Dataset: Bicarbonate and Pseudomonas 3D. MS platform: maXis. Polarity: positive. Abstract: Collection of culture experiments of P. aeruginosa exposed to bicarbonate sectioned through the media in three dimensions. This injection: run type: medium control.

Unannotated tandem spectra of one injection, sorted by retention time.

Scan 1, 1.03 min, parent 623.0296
159.0635 58
187.0272 46
206.0947 43
229.9597 36
269.9441 39
270.9886 40
297.2018 50
336.9488 50
393.9934 66
395.9568 42
416.9460 43
445.8965 61
452.0204 43
463.8454 37
475.9965 38
476.8729 45
477.9912 99
504.9109 44
511.1339 38
539.9982 71
558.0243 50
623.0330 100

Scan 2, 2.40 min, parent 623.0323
212.9162 44
270.9395 33
291.9479 42
324.8542 30
331.0094 49
346.6503 34
356.9663 37
371.7097 45
393.9815 41
395.9567 40
406.9007 44
441.2746 37
445.0364 36
454.9283 41
470.7504 33
475.9982 78
476.9987 41
540.0029 100
541.0024 36
545.9607 41
548.8907 31
587.3857 37

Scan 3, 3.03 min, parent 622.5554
128.0679 71
237.1163 61
257.1423 58
280.1318 79
285.1780 66
338.1759 60
349.1679 100
351.8324 61
352.3695 71
372.1660 64
414.1219 67
417.4292 77
486.7774 90
499.1211 70
507.0706 84
528.6919 64
539.0024 75
546.3651 70
577.1932 64
583.3365 60
589.2952 61
620.7999 81

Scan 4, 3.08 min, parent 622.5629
131.0819 61
143.1215 79
194.0375 49
214.1248 60
309.1526 51
354.1184 71
354.2119 69
367.1676 49
372.9492 76
390.2468 52
399.1240 58
413.9808 63
417.8766 59
438.7902 51
444.1947 49
447.2288 57
475.8758 69
488.8590 54
523.4814 100
539.7926 60
599.3365 56
620.8800 52

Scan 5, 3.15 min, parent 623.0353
189.0926 50
205.0860 53
297.1439 50
355.1814 60
374.2053 59
382.1994 47
411.4810 50
416.6949 57
431.5005 86
434.8060 47
442.9302 59
443.3821 59
450.4080 59
452.1435 51
483.2407 74
485.2134 47
494.2265 61
499.2815 69
511.8403 47
526.0585 61
579.1295 57
623.0374 100

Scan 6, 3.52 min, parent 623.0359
112.0530 82
123.0786 82
249.1162 59
329.0489 79
359.2499 55
364.0999 59
384.8814 54
396.1113 70
398.8180 53
474.0862 54
475.2772 67
494.7567 70
498.9393 57
499.9611 80
513.5638 66
547.0764 63
556.9445 100
567.3788 82
571.7100 76
590.9373 71
601.8399 61
620.3942 66

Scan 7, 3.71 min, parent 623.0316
171.0698 85
175.0339 76
180.1356 93
186.1666 76
238.9935 78
352.2616 67
394.0964 68
420.6604 96
455.0391 69
473.4287 71
495.1107 90
498.5222 86
501.3444 89
522.7446 75
540.0126 75
540.1202 79
541.2712 65
550.7417 78
558.6018 71
560.9015 64
599.0151 76
623.0294 100

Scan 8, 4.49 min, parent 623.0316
135.0091 87
159.1185 100
177.0936 87
234.8755 87
248.9152 71
277.0626 93
277.1785 83
286.1353 76
293.2807 81
329.9505 91
369.1349 76
373.8549 76
376.8433 97
380.9641 70
395.9210 67
409.2817 69
415.1821 73
436.9716 94
449.0541 77
455.9818 84
476.0006 69
477.9845 73

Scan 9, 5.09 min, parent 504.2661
147.0889 11
212.1601 9
236.0953 12
243.1817 14
264.1674 11
314.0933 12
319.2470 9
326.0738 13
328.8795 10
371.6795 11
393.2051 14
398.8698 12
409.8013 11
411.1101 11
412.2878 16
442.3071 10
451.2352 10
458.2419 13
460.9479 10
463.1441 10
486.2551 27
504.2613 100

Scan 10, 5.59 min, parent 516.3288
151.0227 12
158.9057 17
184.0733 14
199.1123 19
229.0535 15
237.1348 12
248.1164 12
278.1659 12
328.0400 17
342.8896 16
349.9262 13
375.1402 13
403.7276 14
409.0209 13
413.2609 14
419.1165 13
424.8413 16
438.9939 15
453.9965 16
454.7804 14
474.0992 13
516.3276 100

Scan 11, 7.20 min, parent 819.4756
59.8952 11
109.0954 10
167.0303 11
184.0724 100
184.0975 13
185.0767 13
204.0851 10
281.1009 10
283.1241 11
321.2424 10
352.2316 11
378.3270 12
390.2190 10
421.2316 32
422.2350 30
508.7059 12
596.2208 10
633.5829 12
657.2925 11
673.2681 11
773.7464 12
817.7004 15

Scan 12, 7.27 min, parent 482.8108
85.1002 9
135.9951 9
184.0749 17
221.1271 9
225.1355 13
246.1074 9
247.2063 9
258.2722 10
285.2832 11
293.2234 9
322.1482 9
340.2770 9
341.3038 100
342.3080 54
369.0553 9
372.1012 11
381.1627 10
407.0938 10
443.3069 10
461.1742 9
480.5157 17
481.2710 10

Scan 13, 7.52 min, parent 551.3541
95.0869 12
106.1284 12
116.0312 15
148.0454 12
153.9735 15
184.0724 15
208.0003 12
211.1310 15
234.1816 12
271.1367 13
273.2027 13
275.1862 12
277.0636 12
277.2130 26
277.2622 14
281.1482 13
301.1423 16
302.1440 12
323.1199 11
503.2567 12
549.3117 15
551.3583 100

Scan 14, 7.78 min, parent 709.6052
46.0262 6
87.0904 5
184.0734 27
185.0808 7
259.0813 7
281.1180 6
283.2584 5
287.3006 6
299.2518 7
301.2219 5
322.2484 6
327.2453 7
345.1982 6
355.2192 7
365.1650 6
365.2422 10
366.2988 100
367.3003 18
375.1907 7
551.4983 6
597.8001 6
707.4988 10

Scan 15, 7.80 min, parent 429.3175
109.0665 13
109.0997 13
135.1204 11
150.0474 11
182.1128 14
188.0838 17
189.0392 11
243.0797 11
299.1590 13
311.2326 10
324.3246 61
325.3321 24
326.1208 11
326.3040 10
327.1483 12
333.1655 16
339.2266 11
346.2072 11
373.2144 11
385.2565 11
401.0009 12
429.3156 100

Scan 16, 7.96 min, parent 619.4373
142.9549 14
172.0591 16
291.2277 34
292.2402 14
293.2171 14
321.2374 100
322.2442 25
322.2691 18
325.2127 14
327.2268 14
343.2393 21
348.2697 15
349.2309 32
350.2616 23
350.2846 18
373.1868 15
399.1871 15
411.2118 14
453.1624 15
524.1541 15
616.5037 14
619.4423 69

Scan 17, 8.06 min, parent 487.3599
63.9824 13
107.0516 12
145.0826 16
151.0006 10
155.0701 12
162.0354 10
177.1095 11
237.1346 12
238.1366 11
245.0977 11
254.9095 11
258.1761 12
262.1066 11
287.0170 11
292.9371 10
303.2255 11
335.2505 10
340.0427 14
349.2346 13
427.2165 10
449.2902 10
487.3575 100

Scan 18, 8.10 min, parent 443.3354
93.0683 8
109.1019 7
121.0650 7
141.0627 7
173.1381 8
184.0726 15
184.9891 8
193.1915 8
200.8838 7
225.1002 9
235.0981 8
245.0799 7
270.2473 9
282.8841 9
286.2541 8
287.7526 7
311.2890 7
330.1359 7
331.2059 8
336.1440 9
340.1978 7
443.3362 100

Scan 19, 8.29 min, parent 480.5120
95.0870 17
144.0025 15
156.9995 14
168.0362 15
172.1190 20
184.0727 15
195.1325 13
200.9451 16
209.0301 14
211.0669 13
212.1657 13
223.0790 15
224.1372 17
225.0637 15
228.2297 23
255.2937 19
256.2661 16
257.2666 16
302.2364 13
354.3760 13
421.3697 16
480.5109 100

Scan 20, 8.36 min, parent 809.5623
85.0435 6
86.0990 6
98.9853 6
184.0726 100
192.0162 6
208.0088 7
284.7090 9
367.1985 6
380.9847 6
391.2021 6
402.4394 6
435.2255 6
458.3150 7
467.2306 6
471.1660 6
483.1454 6
551.5037 19
552.5101 11
570.5236 6
607.3447 6
626.5998 7
809.5702 29

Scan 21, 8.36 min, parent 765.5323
97.0606 13
109.1060 10
184.0734 56
185.0760 17
186.0762 21
233.8106 12
293.0298 11
309.1637 11
339.2914 17
340.3150 17
341.2993 20
413.2335 11
415.2847 12
508.3977 11
603.5297 15
621.5274 14
626.5352 12
627.5342 28
628.5312 15
707.1592 11
762.5908 14
765.5318 100

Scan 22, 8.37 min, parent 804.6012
89.0604 12
95.0830 11
133.0856 18
177.1127 11
184.0745 100
189.1404 17
204.9868 10
206.0586 11
221.1397 10
252.2672 11
278.9295 13
299.1557 10
351.2556 12
364.2904 10
391.2571 12
501.2608 11
505.2429 12
604.6110 11
621.5960 12
625.5176 13
785.5757 14
804.6015 20

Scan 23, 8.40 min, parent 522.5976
165.1247 10
166.1019 12
173.1380 10
184.0715 12
204.1792 12
212.2299 11
257.0250 11
272.2932 9
279.2282 10
281.0681 10
285.1887 8
293.1556 11
325.2707 12
326.3076 10
349.2281 10
352.3255 9
353.2178 10
357.2001 9
383.3504 12
390.2393 9
480.5273 12
522.5977 100

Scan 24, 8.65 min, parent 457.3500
97.0623 7
134.0986 7
137.0565 8
142.1646 8
168.9704 9
181.0839 7
184.0733 7
187.0355 7
188.1572 7
213.1689 8
252.1183 8
259.1162 7
262.1230 9
291.2287 8
309.1561 8
325.3088 7
345.2273 8
397.2318 7
415.3528 8
455.2851 10
455.5014 7
457.3492 100

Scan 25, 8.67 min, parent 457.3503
51.9103 10
83.0480 10
99.0307 11
109.1006 12
116.9815 11
137.0938 10
156.1431 10
172.1402 10
191.9802 9
199.1686 9
207.1781 10
228.9575 10
241.2700 12
275.1443 10
321.2499 15
361.2462 10
376.2348 12
397.9694 12
416.4071 10
419.1862 11
440.4115 10
457.3499 100

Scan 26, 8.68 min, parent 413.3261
123.1185 12
124.9982 12
125.1315 15
165.1604 13
167.0331 11
170.0523 12
184.0735 17
187.1526 12
198.1796 11
227.1953 14
233.2180 12
235.1984 11
246.1823 16
263.2637 13
289.1515 12
294.1433 12
296.9420 12
298.2691 11
329.2765 14
395.2814 14
396.4204 15
413.3268 100

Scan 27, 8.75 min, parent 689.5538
142.9475 12
147.0910 10
153.0173 9
179.1840 10
184.0723 100
185.0791 11
228.1454 10
247.0900 10
296.1024 8
321.2334 9
335.2889 11
348.2394 10
359.2718 9
365.2777 9
385.2629 9
389.2910 17
390.7799 11
391.2870 9
405.2699 9
640.4205 10
645.5971 9
686.5560 10

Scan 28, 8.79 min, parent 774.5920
89.0621 12
133.0868 25
134.0916 18
177.1112 28
184.0734 100
219.1304 12
255.2335 11
264.8591 16
299.2939 12
309.1875 15
343.3151 11
371.1660 12
479.3333 11
508.6073 11
547.3322 15
626.4940 12
631.5679 20
632.6786 12
634.5856 11
635.5919 14
757.5582 11
774.5884 15

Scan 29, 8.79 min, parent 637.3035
119.0935 12
126.0514 13
141.0670 13
163.0173 14
239.0522 12
264.2545 13
295.1115 13
323.2228 13
337.0193 27
347.3023 12
351.2586 13
355.1850 15
393.0866 26
413.0630 16
521.3774 12
525.1826 44
581.2401 100
581.3277 13
582.2393 37
583.2474 27
584.2782 13
637.3027 34

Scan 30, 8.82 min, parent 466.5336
95.0867 18
125.0692 14
179.1418 16
181.0759 14
184.0769 19
187.0029 14
187.0926 11
189.1291 14
193.0501 15
201.1595 15
213.1601 13
223.1682 12
232.1141 13
233.1570 11
239.1624 11
264.2674 12
286.0919 11
318.1575 11
336.1869 11
337.0293 11
382.2304 12
466.5358 100

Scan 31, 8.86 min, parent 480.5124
114.0894 7
140.0677 9
140.0983 8
153.0545 9
174.0359 7
177.9863 8
186.0987 8
200.0729 7
230.2444 7
248.1571 7
254.2841 11
256.2628 12
256.3048 7
262.1325 7
263.9540 7
270.8874 7
284.2993 7
286.3542 8
322.3513 7
324.3637 7
464.5125 9
480.5149 100

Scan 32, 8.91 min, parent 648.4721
82.0654 16
156.9498 14
158.9182 13
160.1007 13
238.8552 12
253.1546 17
264.2710 45
265.2673 21
271.6994 15
305.2437 13
327.2306 16
333.2760 13
336.1396 13
339.1822 17
347.2468 14
351.2662 13
354.9641 14
400.0616 13
407.2661 15
506.3819 14
621.4246 13
648.4742 100

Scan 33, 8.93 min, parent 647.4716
110.1027 8
147.1180 7
150.0644 6
150.1009 6
166.0993 6
178.1431 8
252.2732 11
277.1526 7
295.0884 7
301.1443 6
307.2964 7
320.2247 6
328.1232 6
332.2698 6
335.2610 6
337.2071 7
344.2164 6
357.2676 6
433.3237 7
628.4865 6
645.5581 6
647.4727 100

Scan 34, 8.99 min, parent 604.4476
124.0873 81
149.0944 41
172.9602 49
235.0004 45
247.1686 42
281.2414 42
289.1601 48
293.1624 58
293.2161 79
331.2417 47
333.2454 47
333.2816 42
334.2767 46
344.2866 48
349.2689 46
391.2766 45
428.2576 48
429.3278 45
497.2943 52
567.3609 50
584.4570 46
604.4544 100

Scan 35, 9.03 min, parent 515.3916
83.0824 7
136.0786 6
144.0575 7
177.1283 8
191.0668 6
209.0735 6
221.0887 6
233.0844 6
237.9897 6
243.1167 8
249.1854 6
263.1894 7
289.1767 7
312.0499 7
319.0837 6
348.0808 7
381.0657 5
413.2522 6
419.2593 6
472.4822 6
513.5958 6
515.3901 100

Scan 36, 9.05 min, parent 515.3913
95.0886 7
109.1024 15
112.0846 8
124.0420 7
137.0820 8
235.1829 7
237.1348 6
256.2762 8
257.2540 11
258.0325 6
262.8636 6
301.1443 10
321.2460 8
341.1801 7
347.3689 6
362.7244 7
391.3113 8
441.3000 9
469.2167 7
486.4268 8
501.2864 7
515.3918 100

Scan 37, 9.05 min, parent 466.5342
86.0103 7
89.0564 7
95.0886 6
101.0745 8
109.0972 6
111.0872 8
137.1286 9
141.0505 6
151.0715 6
175.0786 6
199.0543 16
201.0664 6
225.0996 6
237.1440 6
242.2875 8
321.2389 9
325.2773 6
366.1776 7
379.3871 6
448.1915 9
464.3381 6
466.5320 100

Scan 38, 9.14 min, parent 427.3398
98.9871 16
101.0686 13
107.0477 11
107.0852 30
123.0787 12
134.0687 15
149.1258 14
171.0647 12
172.1297 12
178.0555 12
187.1498 12
204.9893 13
219.2041 13
280.3118 15
302.1470 15
324.3251 89
324.3757 15
325.3328 34
326.2999 21
353.3183 12
366.3757 12
427.3380 100

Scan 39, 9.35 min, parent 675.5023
85.1058 11
97.1055 11
111.1125 12
168.0648 12
181.0279 11
186.0827 16
207.2038 14
313.0727 10
326.8570 10
335.1638 11
347.2137 18
349.2400 10
377.3692 12
381.3012 19
383.0746 10
385.2798 11
391.3235 11
523.4704 43
546.0036 10
604.5305 10
671.3154 10
675.5026 100

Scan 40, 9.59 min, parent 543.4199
125.0002 11
135.0647 11
148.1200 12
167.0868 10
177.1017 11
184.0750 10
184.9805 10
223.0880 9
224.2325 10
267.2713 10
281.1275 9
303.1668 11
321.1960 10
350.3166 11
378.7291 11
397.2990 12
400.3238 13
458.2756 10
540.6899 9
541.4975 15
541.7427 12
543.4175 100

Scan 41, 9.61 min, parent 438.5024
85.1040 10
98.1032 11
106.0629 12
130.1008 10
135.1181 12
149.0920 11
149.1381 12
169.0224 13
179.1022 12
180.9478 10
183.9846 14
194.8748 10
217.1901 10
226.2556 11
229.0689 13
233.1393 10
240.2330 12
242.1705 11
242.2808 11
346.2442 12
375.3911 10
438.5050 100

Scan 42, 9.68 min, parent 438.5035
93.0663 11
95.0829 9
101.0679 13
121.1021 12
135.0280 9
135.1227 10
137.0589 10
163.1104 10
164.1478 9
207.1266 10
215.1792 9
226.2137 10
242.2219 9
257.1173 9
279.2248 9
286.3075 10
314.2874 10
328.8078 9
333.2670 10
436.3711 12
436.5033 9
438.5056 100

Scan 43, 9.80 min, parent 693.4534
104.9357 13
149.0821 13
180.1223 12
180.1730 15
184.0723 21
211.0971 12
227.1342 13
237.2207 17
269.1368 13
286.3208 13
321.2355 12
367.1828 13
367.3175 17
417.2411 13
437.2200 14
505.3548 24
649.2657 13
651.4404 15
689.5663 12
691.4343 20
691.5067 33
693.4573 100

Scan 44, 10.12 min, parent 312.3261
93.0720 15
98.9872 11
122.0972 14
124.0881 12
130.0644 15
142.0795 11
147.1132 13
149.0774 14
151.1108 13
153.0892 12
167.0691 11
172.1079 18
175.0630 12
175.1525 11
186.0592 14
216.2214 13
225.1297 11
242.1632 19
270.1718 12
276.1014 13
297.0448 11
312.3261 100

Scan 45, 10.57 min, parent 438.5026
107.0662 9
109.1017 10
127.0779 11
136.1226 11
139.1096 10
149.0190 17
193.1165 9
198.1095 9
201.0722 9
209.1338 10
233.1845 13
236.0312 9
242.1815 9
282.1017 12
303.2674 10
307.2090 11
322.1910 10
327.2594 9
371.7217 11
393.3707 9
436.4821 9
438.4999 100

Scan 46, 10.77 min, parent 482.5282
85.0996 7
91.0562 4
101.0692 5
180.9393 5
226.2554 15
230.2428 9
240.2647 5
254.2833 26
255.2871 7
258.2788 10
270.1614 4
282.3185 7
313.3324 4
349.2160 5
355.1322 4
436.4317 4
438.4594 4
444.4328 6
464.5140 10
465.5140 6
480.5490 18
482.5276 100

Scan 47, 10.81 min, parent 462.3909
79.0556 76
95.0827 79
96.0972 66
111.1122 65
123.1160 72
128.0656 66
139.0414 67
146.9827 70
147.0791 65
210.1408 69
223.2126 85
241.0811 69
243.1884 79
274.0699 66
296.3059 71
337.1639 66
347.0982 74
357.2780 73
417.2945 71
419.2585 76
459.3788 100
460.3840 70

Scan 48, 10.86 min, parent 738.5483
156.1071 11
175.1527 10
184.0759 66
185.0799 9
247.1537 9
260.1610 10
275.0920 11
291.2226 15
403.2056 10
467.3039 9
576.5076 11
581.3046 9
597.4957 19
599.5067 10
601.4223 9
601.5234 19
666.6688 14
695.4668 12
726.8046 10
735.3987 10
735.5042 10
738.5502 100

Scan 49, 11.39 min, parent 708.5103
184.0713 18
303.1873 10
354.2375 10
383.1360 9
439.1938 15
441.9052 10
473.1470 10
495.2626 90
496.2704 13
551.3298 86
552.3288 26
553.3319 21
554.0814 10
563.3656 9
607.3876 100
608.3940 51
610.3940 11
663.4522 65
664.4576 43
665.4612 18
705.5192 14
706.3326 12

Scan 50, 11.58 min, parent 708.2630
107.9711 8
115.1101 8
146.9807 10
200.9428 8
205.1119 8
289.1399 8
363.2477 8
551.3282 16
607.0261 10
607.3939 33
608.3952 19
613.4291 9
663.4547 100
664.4568 38
665.4617 10
667.2361 98
668.2451 33
668.7498 17
669.2363 57
670.2448 12
706.4619 13
708.2609 52

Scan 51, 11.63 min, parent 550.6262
101.0706 9
133.0831 7
186.8990 8
206.2064 10
207.0321 8
222.1955 7
269.9691 9
285.3026 7
298.3068 8
303.2191 9
324.2531 7
383.3547 7
425.2556 8
484.1634 8
499.4239 7
503.4326 7
508.5528 7
510.5866 9
534.5473 8
534.5984 9
548.3563 10
550.6289 100

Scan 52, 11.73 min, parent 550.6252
88.0779 15
90.9799 11
98.0673 10
124.0882 12
125.0822 12
148.9805 13
162.9981 12
183.0602 11
200.9476 11
215.1318 10
215.1930 11
233.2202 10
262.0033 11
269.8507 13
299.3538 12
311.1577 10
324.3237 10
366.3594 11
373.2398 10
505.3881 10
547.3030 10
550.6263 100

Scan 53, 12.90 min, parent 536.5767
82.9432 20
110.1072 18
131.0869 15
142.1581 17
161.1342 15
172.1146 20
175.0320 17
177.0125 17
205.0099 14
237.1358 14
239.1972 15
240.2036 15
263.1839 15
264.2727 14
271.1568 14
278.0609 16
278.1670 15
286.3171 15
367.1802 14
494.5264 29
520.6066 19
536.5751 100

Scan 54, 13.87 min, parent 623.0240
127.9914 67
129.9644 83
162.9146 81
167.9485 66
226.1175 60
243.0512 67
270.9100 67
325.8042 78
350.8970 80
372.9446 66
380.8477 65
394.8025 68
416.4062 63
454.2925 62
466.7910 60
477.2244 68
484.7400 58
513.3742 63
530.2834 70
540.0095 100
573.4883 60
603.1371 63

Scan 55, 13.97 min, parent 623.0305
284.9300 38
296.1101 40
353.9837 46
392.9885 39
394.8071 49
410.6509 42
455.9910 41
456.6987 42
475.9884 38
477.7638 46
495.3232 50
500.7440 44
507.6891 42
510.7841 42
536.0582 53
539.9910 54
540.0216 79
558.0302 46
559.0062 50
577.9583 42
613.7927 42
623.0318 100
